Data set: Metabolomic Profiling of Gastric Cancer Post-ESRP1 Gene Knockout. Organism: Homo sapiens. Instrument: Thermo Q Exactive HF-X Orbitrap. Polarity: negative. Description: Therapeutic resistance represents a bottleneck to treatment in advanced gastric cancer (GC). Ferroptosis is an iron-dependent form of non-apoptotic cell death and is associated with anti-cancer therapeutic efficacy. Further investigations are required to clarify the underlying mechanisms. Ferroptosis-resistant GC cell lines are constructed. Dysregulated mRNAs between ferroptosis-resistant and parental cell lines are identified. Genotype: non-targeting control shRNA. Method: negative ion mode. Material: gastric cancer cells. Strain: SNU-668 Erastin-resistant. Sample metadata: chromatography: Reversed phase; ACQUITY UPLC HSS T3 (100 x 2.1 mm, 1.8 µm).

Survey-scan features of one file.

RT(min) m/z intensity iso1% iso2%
0.36 119.9459 3.1e5 - -
0.36 80.9737 1.3e6 - -
0.37 160.9752 1.9e6 - -
0.37 130.9826 1.3e6 - -
0.37 130.8882 8.1e5 11 38
0.37 90.9867 6.6e5 - -
0.38 128.8911 7.1e5 15 -
0.38 221.8512 7.0e5 - -
0.38 155.9102 3.0e5 - -
0.38 197.7549 2.9e5 - -
0.38 288.9362 4.3e5 - -
0.38 265.8770 3.3e5 - -
0.38 167.9362 2.9e5 - -
0.39 120.9537 1.6e6 15 45
0.39 90.9858 5.9e5 - -
0.39 220.8795 4.1e5 - -
0.39 304.9084 3.3e5 - -
0.39 257.8189 1.5e6 - -
0.39 255.8219 1.4e6 - -
0.39 175.9679 1.1e6 - -
0.39 376.9098 9.8e5 - -
0.39 256.8954 9.6e5 19 12
0.39 155.8645 9.5e5 - -
0.39 110.9249 9.0e5 15 73
0.39 387.9397 8.1e5 - -
0.39 378.9066 7.9e5 36 -
0.39 142.9143 7.4e5 - -
0.39 152.9434 6.8e5 - -
0.39 91.0182 6.7e5 - -
0.39 230.9084 6.7e5 - -
0.39 165.9390 6.3e5 - -
0.39 275.9057 6.2e5 - -
0.39 151.9466 5.5e5 - -
0.39 244.8693 5.4e5 - -
0.39 164.9341 5.1e5 17 -
0.39 366.8811 4.8e5 41 99
0.39 377.9110 4.7e5 - -
0.39 242.8721 3.9e5 - -
0.39 197.8575 3.1e5 - -
0.40 252.9010 3.7e6 22 85
0.40 168.8354 2.1e6 - -
0.40 386.9386 1.7e6 - -
0.40 153.8676 1.6e6 - -
0.40 289.9488 9.7e5 26 -
0.40 266.9245 8.9e5 - -
0.40 388.9358 8.8e5 26 -
0.40 234.9347 8.6e5 - -
0.40 279.9200 7.6e5 28 52
0.40 236.9315 6.0e5 16 38
0.40 224.9058 3.7e5 26 90
0.40 104.9587 3.7e5 - -
0.40 92.9588 3.2e5 - -
0.40 206.9077 2.9e5 - -
0.40 170.8324 3.4e6 - -
0.40 216.9366 2.9e6 12 41
0.40 172.8292 1.9e6 - -
0.40 340.9457 1.5e6 30 26
0.40 244.9637 1.0e6 25 50
0.40 373.0581 7.1e5 - -
0.40 330.9170 6.8e5 34 -
0.40 398.9040 4.5e5 - -
0.40 251.0466 4.2e5 - -
0.40 426.9310 3.5e5 - -
0.40 119.9459 3.5e5 - -
0.40 208.9049 2.8e5 - -
0.41 259.0784 2.7e6 16 15
0.41 352.9116 2.3e6 - -
0.41 408.9330 2.0e6 28 -
0.41 284.9243 2.0e6 - -
0.41 132.9224 1.8e6 - -
0.41 144.9225 1.7e6 - -
0.41 102.9876 1.4e6 10 9
0.41 286.9215 1.0e6 - -
0.41 114.9875 1.0e6 - -
0.41 476.9201 9.6e5 - -
0.41 354.9085 9.1e5 - -
0.41 132.8668 7.6e5 - -
0.41 424.9069 6.5e5 - -
0.41 368.9986 6.2e5 - -
0.41 544.9072 5.9e5 - -
0.41 91.0192 5.5e5 - -
0.41 116.9198 4.5e5 - -
0.41 492.8932 4.2e5 - -
0.41 300.8983 3.5e5 - -
0.41 134.8644 3.4e5 - -
0.41 466.8913 3.2e5 - -
0.41 378.9142 3.3e6 - -
0.41 430.9274 2.1e6 - -
0.41 306.9188 2.1e6 - -
0.41 310.9271 1.6e6 - -
0.41 327.0656 1.5e6 - -
0.41 446.9015 1.3e6 - -
0.41 129.9748 1.2e6 - -
0.41 338.9883 1.2e6 - -
0.41 498.9147 1.1e6 - -
0.41 582.8763 9.5e5 - -
0.41 374.9058 9.2e5 - -
0.41 395.0527 8.1e5 - -
0.41 242.9394 7.7e5 - -
0.41 390.8797 7.6e5 - -
0.41 308.9157 6.6e5 - -
0.41 458.8675 6.0e5 - -
0.41 526.8532 4.4e5 - -
0.41 376.9030 2.9e5 - -
0.42 452.9220 3.2e6 - -
0.42 468.8957 2.9e6 - -
0.42 536.8829 2.4e6 - -
0.42 520.9089 1.6e6 - -
0.42 604.8703 1.5e6 - -
0.42 484.8696 1.5e6 - -
0.42 552.8569 1.4e6 - -
0.42 620.8445 1.2e6 - -
0.42 349.0603 1.2e6 - -
0.42 281.0729 1.1e6 - -
0.42 514.8884 1.0e6 - -
0.42 672.8579 9.4e5 - -
0.42 417.0474 9.0e5 - -
0.42 588.8965 8.4e5 - -
0.42 688.8320 7.6e5 - -
0.42 442.8932 5.1e5 - -
0.42 433.0211 4.2e5 - -
0.42 598.8502 4.2e5 - -
0.42 594.8414 4.0e5 - -
0.42 266.9322 4.0e5 - -
0.42 365.0341 3.9e5 - -
0.42 501.0084 3.7e5 - -
0.42 510.8805 3.4e5 - -
0.42 229.0593 2.9e5 - -
0.42 610.8145 2.8e5 - -
0.42 390.9009 2.6e6 - -
0.42 348.8954 1.8e6 - -
0.42 474.8618 1.7e6 - -
0.42 196.9463 1.6e6 - -
0.42 416.8826 1.5e6 - -
0.42 232.9317 1.3e6 - -
0.42 300.9191 1.1e6 - -
0.42 280.9081 1.0e6 - -
0.42 228.9492 6.8e5 - -
0.42 199.0694 5.7e5 - -
0.43 406.8746 2.8e6 - -
0.43 186.9383 2.3e6 - -
0.43 300.9317 2.3e6 - -
0.43 316.9055 2.2e6 - -
0.43 259.0223 1.7e6 - -
0.43 354.8613 1.6e6 - -
0.43 422.8487 1.3e6 - -
0.43 333.0589 1.2e6 - -
0.43 210.9495 1.0e6 - -
0.43 275.0174 9.4e5 - -
0.43 357.0200 9.2e5 - -
0.43 286.8741 8.9e5 - -
0.43 157.0109 4.6e5 - -
0.43 296.9989 4.1e5 - -
0.43 392.8771 3.2e5 - -
0.43 284.9158 3.3e6 - -
0.43 238.9314 2.7e6 - -
0.43 312.8850 2.6e6 - -
0.43 248.9182 2.4e6 - -
0.43 328.8587 2.2e6 - -
0.43 246.8945 1.6e6 - -
0.43 336.8872 1.5e6 - -
0.43 322.8929 1.4e6 - -
0.43 396.8455 1.3e6 - -
0.43 300.8899 1.3e6 - -
0.43 203.0564 1.2e6 - -
0.43 290.9030 1.2e6 - -
0.43 380.8719 1.0e6 - -
0.43 330.8558 9.8e5 - -
0.43 240.9285 8.2e5 - -
0.43 278.8581 8.0e5 - -
0.43 314.8819 7.8e5 - -
0.43 464.8333 7.6e5 - -
0.43 412.8191 7.6e5 - -
0.43 324.8900 7.0e5 - -
0.43 358.8482 6.4e5 - -
0.43 470.7765 5.8e5 - -
0.43 205.0535 5.3e5 - -
0.43 207.9987 4.8e5 - -
0.44 222.9153 3.5e6 - -
0.44 260.8714 2.8e6 - -
0.44 170.9435 2.2e6 - -
0.44 318.8298 1.8e6 - -
0.44 228.9025 1.8e6 - -
0.44 306.8768 1.6e6 - -
0.44 312.8642 1.6e6 - -
0.44 254.9056 1.5e6 - -
0.44 238.8894 1.4e6 - -
0.44 296.8899 1.4e6 - -
0.44 302.8561 1.4e6 - -
0.44 224.9124 1.2e6 - -
0.44 262.8688 1.1e6 - -
0.44 320.8268 1.1e6 - -
0.44 314.8612 1.0e6 - -
0.44 298.8872 8.4e5 - -
0.44 304.8530 8.2e5 - -
0.44 370.8010 7.9e5 - -
0.44 172.9406 7.7e5 - -
0.44 334.8039 7.7e5 - -
0.44 276.8453 7.7e5 - -
0.44 354.8273 6.2e5 - -
0.44 256.9027 6.0e5 - -
0.44 186.9176 5.9e5 - -
0.44 176.9094 5.7e5 - -
0.44 428.7592 5.1e5 - -
0.44 296.8689 4.9e5 - -
0.44 372.7982 4.7e5 - -
0.44 238.8627 3.5e5 - -
0.44 386.7753 3.1e5 - -
0.45 234.8685 3.4e6 - -
0.45 120.9267 2.9e6 - -
0.45 236.8656 2.4e6 - -
0.45 250.8426 2.3e6 - -
0.45 252.8396 1.9e6 - -
0.45 294.8035 1.8e6 - -
0.45 304.8324 1.7e6 - -
0.45 160.9146 1.7e6 - -
0.45 302.8353 1.7e6 - -
0.45 244.8767 1.5e6 - -
0.45 296.8481 1.3e6 - -
0.45 236.8448 1.3e6 - -
0.45 278.8295 1.2e6 - -
0.45 220.8708 1.2e6 - -
0.45 218.8736 1.1e6 - -
0.45 179.0554 1.1e6 - -
0.45 230.8996 1.0e6 - -
0.45 294.8241 9.4e5 - -
0.45 292.8273 9.3e5 - -
0.45 162.9117 9.1e5 - -
0.45 298.8452 8.8e5 - -
0.45 280.8741 8.6e5 - -
0.45 446.7308 5.6e5 - -
0.45 386.7279 5.2e5 - -
0.45 504.6903 4.8e5 - -
0.45 240.8867 4.8e5 - -
0.45 430.7566 4.7e5 - -
0.45 176.8886 4.4e5 - -
0.45 440.6919 4.0e5 - -
0.45 223.9938 3.9e5 - -
0.45 284.7747 2.8e6 - -
0.45 112.8948 2.3e6 - -
0.45 163.9902 1.9e6 - -
0.45 300.7486 1.7e6 - -
0.45 168.8568 1.4e6 - -
0.45 368.7562 1.4e6 - -
0.45 308.8011 1.3e6 - -
0.45 212.0203 1.2e6 - -
0.45 310.7982 1.2e6 - -
0.45 302.7458 1.1e6 - -
0.45 224.8187 1.1e6 - -
0.45 384.7307 1.1e6 - -
0.45 366.7596 1.0e6 - -
0.45 228.8130 8.8e5 - -
0.45 138.9200 8.8e5 - -
0.45 288.7690 8.3e5 - -
0.45 242.7900 8.3e5 - -
0.45 442.6890 7.6e5 - -
0.45 326.7720 7.4e5 - -
0.45 420.7073 7.2e5 - -
0.45 382.7334 7.1e5 - -
0.45 426.7149 6.6e5 - -
0.45 352.7829 6.6e5 - -
0.45 324.7750 6.3e5 - -
0.45 370.7536 6.1e5 - -
0.45 140.9171 6.0e5 - -
0.45 428.7121 6.0e5 - -
0.45 502.6450 6.0e5 - -
0.45 204.9782 5.8e5 - -
0.45 316.7225 5.8e5 - -
0.45 444.6863 5.7e5 - -
0.45 304.7432 5.4e5 - -
0.45 240.7929 4.7e5 - -
0.45 424.7181 4.3e5 - -
0.46 189.9881 3.7e6 - -
0.46 228.0638 3.0e6 - -
0.46 114.0186 2.9e6 - -
0.46 288.8164 2.6e6 - -
0.46 268.8009 2.1e6 - -
0.46 286.8192 2.1e6 - -
0.46 286.7719 1.9e6 - -
0.46 176.0088 1.9e6 - -
0.46 282.7776 1.9e6 - -
0.46 203.0198 1.9e6 - -
0.46 226.8159 1.6e6 - -
0.46 210.8419 1.5e6 - -
0.46 362.7487 1.4e6 - -
0.46 166.8598 1.4e6 - -
0.46 154.8798 1.4e6 - -
0.46 74.0236 1.4e6 - -
0.46 191.0012 1.3e6 - -
0.46 270.7979 1.3e6 - -
0.46 211.9703 1.1e6 - -
0.46 208.8447 1.1e6 - -
0.46 191.9854 1.1e6 - -
0.46 298.7514 1.0e6 - -
0.46 266.8038 1.0e6 - -
0.46 302.7930 9.6e5 - -
0.46 94.9408 9.2e5 - -
0.46 360.7517 9.1e5 - -
0.46 110.0713 9.1e5 - -
0.46 290.8135 8.5e5 - -
0.46 328.8038 8.2e5 - -
0.46 178.0058 7.9e5 - -
0.46 212.8388 7.3e5 - -
0.46 274.8396 7.3e5 - -
0.46 205.0169 6.9e5 - -
0.46 342.7330 6.8e5 - -
0.46 422.7042 6.6e5 - -
0.46 364.7457 6.3e5 - -
0.46 181.9653 6.2e5 - -
0.46 72.0080 6.2e5 - -
0.46 406.7303 6.0e5 - -
0.46 358.7072 5.9e5 - -
0.46 350.7857 5.3e5 - -
0.46 246.9632 5.1e5 - -
0.46 205.9622 4.9e5 - -
0.46 199.9669 4.7e5 - -
0.46 285.9030 4.7e5 - -
0.46 306.7875 4.6e5 - -
0.46 402.7359 4.5e5 - -
0.46 241.0937 4.4e5 - -
0.46 360.7042 4.4e5 - -
0.46 227.9442 4.3e5 - -
0.46 562.6479 3.6e5 - -
0.46 351.9231 3.2e5 - -
0.46 176.0429 2.8e5 - -
0.47 140.0108 3.6e6 - -
0.47 172.8985 2.7e6 - -
0.47 188.0670 2.7e6 - -
0.47 167.0220 1.8e6 - -
0.47 127.0503 1.5e6 - -
0.47 181.0378 1.3e6 - -
0.47 346.9912 1.3e6 - -
0.47 304.7903 1.2e6 - -
0.47 122.9842 1.0e6 - -
0.47 409.8815 1.0e6 - -
0.47 190.0382 1.0e6 - -
0.47 191.0666 9.9e5 - -
0.47 337.9940 8.9e5 - -
0.47 181.0709 7.7e5 - -
0.47 272.0071 7.5e5 - -
0.47 395.9523 7.5e5 - -
0.47 275.9938 7.1e5 - -
0.47 469.8844 6.7e5 - -
0.47 393.9076 6.5e5 - -
0.47 251.0048 6.2e5 - -
0.47 471.8817 6.1e5 - -
0.47 453.9109 5.6e5 - -
0.47 299.9187 5.2e5 - -
0.47 275.0995 5.1e5 - -
0.47 413.9233 5.0e5 - -
0.47 169.0191 5.0e5 - -
0.47 243.9573 4.9e5 - -
0.47 277.9908 4.9e5 - -
0.47 119.9459 4.7e5 - -
0.47 455.9082 4.4e5 - -
0.47 301.9157 4.0e5 - -
0.47 258.1820 3.9e5 - -
0.47 154.9624 3.8e5 - -
0.47 246.8317 3.5e5 - -
0.47 272.8503 3.0e5 - -
0.48 266.0045 3.3e6 - -
0.48 187.0371 3.2e6 - -
0.48 195.8102 2.9e6 - -
0.48 164.8353 2.8e6 - -
0.48 172.8294 2.7e6 - -
0.48 225.9860 2.5e6 - -
0.48 565.0465 2.5e6 - -
0.48 199.8044 1.9e6 - -
0.48 202.0827 1.9e6 - -
0.48 136.9167 1.9e6 - -
0.48 354.0720 1.7e6 - -
0.48 206.0009 1.7e6 - -
0.48 135.8938 1.6e6 - -
0.48 287.9865 1.6e6 - -
0.48 205.0824 1.5e6 - -
0.48 219.0450 1.5e6 - -
0.48 294.0691 1.5e6 - -
0.48 244.0224 1.4e6 - -
0.48 189.0342 1.4e6 - -
0.48 300.0486 1.4e6 - -
0.48 174.8281 1.4e6 - -
0.48 219.9779 1.3e6 - -
0.48 155.8647 1.2e6 - -
0.48 241.9600 1.2e6 - -
0.48 303.9601 9.7e5 - -
0.48 259.1045 9.6e5 - -
0.48 246.0729 9.0e5 - -
0.48 275.0538 8.8e5 - -
0.48 227.9830 8.3e5 - -
0.48 152.9950 7.9e5 - -
0.48 219.0617 7.8e5 - -
0.48 345.9449 7.4e5 - -
0.48 361.9189 7.0e5 - -
0.48 411.9263 6.0e5 - -
0.48 283.9449 5.7e5 - -
0.48 587.0282 5.1e5 - -
0.48 473.9259 4.2e5 - -
0.48 265.0206 4.1e5 - -
0.48 362.9652 3.9e5 - -
0.48 409.9637 3.5e5 - -
